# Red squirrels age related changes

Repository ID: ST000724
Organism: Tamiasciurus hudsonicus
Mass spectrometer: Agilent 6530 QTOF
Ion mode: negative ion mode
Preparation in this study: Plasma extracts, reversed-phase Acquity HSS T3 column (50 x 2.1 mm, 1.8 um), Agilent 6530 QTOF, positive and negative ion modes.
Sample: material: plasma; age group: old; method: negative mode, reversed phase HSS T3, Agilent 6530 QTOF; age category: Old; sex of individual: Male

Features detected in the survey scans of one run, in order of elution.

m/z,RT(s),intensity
215.032,226,3.5e3
375.180,227,2.5e3
207.051,230,3.1e3
179.050,232,3.5e3
357.084,234,1.8e3
307.913,235,1.7e3
363.108,236,8.3e3
121.029,236,5.9e3
217.027,236,5.6e3
239.009,236,4.8e3
385.090,236,3.4e3
305.916,236,2.1e3
187.060,236,1.6e3
249.037,236,1.0e4
400.162,237,5.6e3
228.033,237,3.5e3
179.050,237,3.4e3
157.061,237,2.0e3
478.104,237,7.4e3
466.140,237,5.5e3
264.110,237,3.1e3
203.002,238,3.0e3
143.034,239,1.8e3
99.045,239,1.6e3
179.053,240,3.3e3
191.019,242,2.5e3
339.073,242,3.4e3
224.054,243,2.5e3
157.059,243,2.1e3
355.067,243,7.2e3
230.996,245,2.7e3
225.061,245,1.7e3
331.103,245,2.0e3
307.042,246,2.4e3
327.073,247,3.8e3
239.060,248,1.7e3
131.071,249,2.3e3
262.007,249,2.0e3
151.040,249,1.8e3
308.082,250,2.9e3
307.103,250,2.5e3
179.049,251,3.5e3
212.002,251,8.5e3
291.134,251,2.3e3
191.052,251,1.9e3
197.023,251,1.9e3
186.055,252,7.8e3
281.103,252,1.8e3
245.129,252,6.9e3
187.060,253,2.4e3
143.071,254,2.3e3
140.986,254,2.4e3
244.997,256,2.0e3
191.023,256,2.0e3
157.049,257,1.7e3
343.103,257,2.4e3
215.010,259,2.0e3
269.067,261,4.4e3
330.029,261,2.1e3
158.082,262,7.6e3
357.085,262,1.8e3
187.057,265,3.8e3
179.047,265,3.2e3
143.071,266,1.7e3
289.897,267,2.8e3
411.042,267,1.6e3
281.101,268,8.6e3
187.014,268,5.9e3
349.088,268,1.6e3
305.033,269,8.1e3
145.043,269,3.0e3
291.894,269,2.6e3
189.011,269,2.0e3
265.034,269,1.9e3
127.040,269,1.8e3
254.928,270,1.7e3
343.103,271,2.4e3
369.083,272,3.7e3
231.032,272,1.9e3
153.019,274,5.9e3
207.837,276,1.8e3
205.839,276,1.8e3
275.021,277,2.2e3
191.020,278,2.3e3
302.017,278,2.1e3
301.021,279,3.4e3
323.134,279,2.7e3
322.000,281,2.2e3
215.028,281,1.7e3
259.129,282,9.7e3
178.977,283,1.9e3
131.071,283,8.8e3
330.029,284,1.8e3
203.002,285,4.7e3
349.097,285,4.3e3
138.056,286,2.3e3
265.080,286,2.2e3
174.956,287,4.9e3
249.088,287,6.3e3
164.835,287,2.5e3
162.839,288,8.4e3
160.842,288,7.8e3
274.011,288,2.0e3
255.821,289,6.6e3
259.816,289,2.4e3
314.026,289,1.8e3
187.014,289,1.9e3
423.091,290,2.3e3
238.007,290,3.7e3
303.924,290,3.1e3
444.037,291,3.0e3
531.134,291,2.7e3
481.974,291,2.5e3
305.921,291,2.1e3
281.097,291,1.9e3
163.040,291,1.6e3
289.898,292,2.4e3
525.120,292,2.3e3
291.894,292,2.0e3
147.065,292,1.8e3
341.893,293,3.8e3
195.810,293,1.2e4
342.887,293,9.0e3
199.804,293,6.8e3
280.086,293,5.2e3
247.034,293,3.2e3
201.801,293,1.7e3
342.886,294,8.8e3
266.995,294,2.0e3
578.136,295,2.8e3
590.086,295,2.7e3
775.154,295,2.3e3
215.086,295,1.7e3
558.260,295,1.6e3
574.115,296,7.4e3
557.260,296,4.4e3
441.062,296,2.8e3
437.051,296,2.6e3
781.171,296,2.5e3
447.007,296,1.8e3
395.065,296,1.6e3
236.009,297,1.2e4
261.044,297,6.4e3
447.077,297,3.2e3
336.898,297,2.2e3
181.055,297,2.4e3
301.020,297,1.9e3
483.973,297,1.7e3
330.028,298,1.6e3
308.009,298,2.3e3
529.108,299,6.3e3
398.904,299,2.1e3
257.819,299,5.4e3
197.041,299,5.4e3
187.014,299,1.9e3
266.994,300,1.8e3
160.842,301,9.1e3
369.083,301,6.6e3
162.839,302,8.6e3
287.023,302,5.5e3
323.134,302,2.8e3
415.125,302,1.7e3
343.103,303,8.8e3
121.029,304,3.9e3
289.038,305,2.7e3
275.021,306,3.8e3
207.836,306,1.6e3
232.118,308,2.2e3
363.074,308,1.7e3
571.240,309,2.1e3
137.025,310,7.4e3
231.033,310,6.0e3
293.115,310,3.6e3
222.077,311,2.4e3
197.026,311,1.9e3
355.067,312,1.0e4
377.051,312,1.7e3
187.007,314,5.9e3
383.099,316,3.2e3
159.066,319,3.7e3
259.109,321,3.0e3
261.103,321,5.2e3
151.040,322,8.4e3
107.050,322,5.4e3
219.027,322,1.7e3
555.244,323,4.9e3
479.120,323,2.4e3
175.097,325,4.8e3
230.102,326,1.8e3
261.903,326,2.6e3
263.902,326,2.0e3
415.124,327,4.4e3
297.065,327,4.3e3
152.036,327,2.3e3
194.996,327,5.6e3
262.910,327,3.1e3
385.115,328,6.5e3
197.020,328,4.2e3
266.996,328,2.6e3
264.908,328,1.9e3
119.036,328,4.4e3
163.040,329,3.8e3
357.118,330,2.5e3
203.092,332,2.2e3
278.115,337,2.8e3
191.022,337,1.9e3
59.015,337,2.2e3
363.136,338,2.0e3
246.994,338,3.5e3
383.099,338,2.3e3
363.073,339,5.2e3
318.066,339,2.4e3
189.028,340,1.9e3
199.058,340,4.2e3
267.090,342,2.9e3
336.073,343,4.2e3
265.075,343,2.9e3
339.073,344,2.9e3
260.054,345,3.9e3
165.021,345,3.1e3
411.128,345,2.3e3
180.066,346,4.0e3
228.043,346,2.0e3
151.040,347,8.4e3
327.108,351,6.9e3
181.049,353,2.8e3
121.029,354,1.7e3
279.054,354,2.7e3
233.007,354,2.1e3
233.009,355,1.8e3
188.092,356,3.5e3
293.016,356,7.1e3
263.150,357,2.8e3
189.112,358,2.3e3
223.061,360,3.4e3
293.123,360,3.2e3
197.023,361,2.6e3
241.076,361,1.9e3
143.071,362,6.7e3
230.996,362,2.6e3
178.977,362,2.2e3
215.032,363,1.9e3
164.927,363,1.7e3
397.115,364,4.8e3
205.839,364,1.9e3
234.080,364,1.7e3
170.082,365,5.0e3
261.044,366,4.7e3
261.082,367,3.3e3
197.030,369,2.3e3
261.086,369,2.8e3
366.123,371,3.6e3
457.155,372,3.6e3
305.119,374,2.0e3
411.187,375,2.0e3
211.018,376,3.9e3
140.986,376,3.2e3
189.112,376,2.7e3
265.075,379,2.4e3
245.048,380,4.7e3
385.114,380,2.9e3
784.148,380,1.7e3
341.124,381,2.8e3
201.023,382,8.3e3
207.836,383,1.8e3
299.076,385,7.1e3
267.055,385,1.7e3
543.245,387,1.9e3
429.118,388,1.9e3
158.118,389,2.4e3
306.137,389,2.1e3
397.106,390,3.8e3
215.029,390,2.3e3
352.144,392,4.5e3
229.071,392,2.3e3
199.058,393,2.4e3
773.416,394,2.1e3
307.174,394,2.1e3
317.077,395,5.1e3
162.839,395,6.7e3
190.051,396,5.1e3
369.082,396,4.3e3
307.047,396,2.8e3
289.921,397,4.2e3
291.920,397,2.5e3
290.928,397,3.4e3
292.926,397,2.1e3
201.031,398,2.6e3
301.032,398,1.9e3
225.012,398,2.9e3
295.014,398,2.3e3
543.244,399,2.2e3
247.065,399,1.8e3
353.101,399,9.2e3
59.015,399,8.2e3
331.119,399,2.6e3
553.229,399,2.0e3
223.014,400,7.8e3
511.198,400,2.5e3
485.076,403,2.9e3
381.111,404,4.3e3
413.123,404,3.4e3
403.102,404,2.2e3
445.173,405,2.4e3
307.176,406,2.4e3
297.145,406,2.3e3
475.160,407,2.6e3
241.116,408,3.7e3
215.031,408,1.9e3
361.106,408,1.8e3
351.073,409,1.7e3
179.055,409,2.2e3
409.161,410,3.3e3
515.087,410,2.1e3
399.133,411,4.2e3
541.229,411,1.8e3
273.091,411,7.1e3
260.054,412,2.0e3
319.050,413,1.8e3
401.159,413,1.7e3
197.022,414,2.9e3
180.973,417,1.6e3
501.070,417,1.6e3
205.839,419,1.9e3
207.836,423,1.7e3
215.033,424,1.9e3
250.069,424,1.8e3
337.092,425,2.4e3
256.964,429,2.3e3
525.233,430,2.1e3
266.994,430,3.4e3
423.202,430,3.4e3
577.212,430,3.1e3
143.071,431,3.3e3
413.171,431,1.9e3
119.044,431,6.7e3
421.005,431,2.2e3
171.066,431,2.0e3
535.182,433,7.5e3
301.090,433,1.6e3
223.014,434,5.1e3
206.082,434,3.7e3
353.100,434,7.4e3
121.066,434,4.0e3
207.053,434,2.2e3
301.030,434,2.2e3
203.029,434,2.1e3
295.016,434,1.7e3
290.928,435,2.1e3
214.108,436,2.7e3
208.074,439,2.8e3
241.103,439,1.8e3
217.108,439,2.9e3
240.085,440,6.8e3
130.087,440,2.8e3
345.202,440,1.6e3
230.057,440,3.5e3
201.006,441,3.9e3
257.819,443,1.8e3
215.092,444,1.7e3
207.051,445,2.5e3
431.192,446,1.7e3
325.042,448,2.1e3
413.122,453,4.8e3
403.093,453,2.1e3
160.842,454,7.7e3
508.061,454,2.0e3
272.053,454,1.8e3
255.822,455,2.5e3
164.835,455,2.0e3
507.058,455,8.5e3
609.222,455,2.1e3
145.087,456,3.4e3
199.097,457,3.3e3
259.027,457,2.1e3
529.265,458,3.6e3
225.112,459,5.6e3
165.034,460,6.3e3
217.107,460,7.2e3
245.092,460,3.0e3
229.017,462,6.3e3
423.204,463,4.0e3
413.173,464,4.5e3
421.137,464,5.0e3
375.137,464,3.7e3
411.108,465,2.8e3
132.867,465,2.0e3
615.139,465,1.9e3
543.244,466,2.1e3
145.042,468,8.3e3
211.064,470,1.9e3
281.105,470,3.2e3
274.069,472,7.2e3
264.042,472,3.3e3
186.112,472,2.1e3
242.059,472,2.0e3
178.977,473,2.2e3
215.092,474,8.6e3
172.097,474,7.1e3
293.070,474,2.7e3
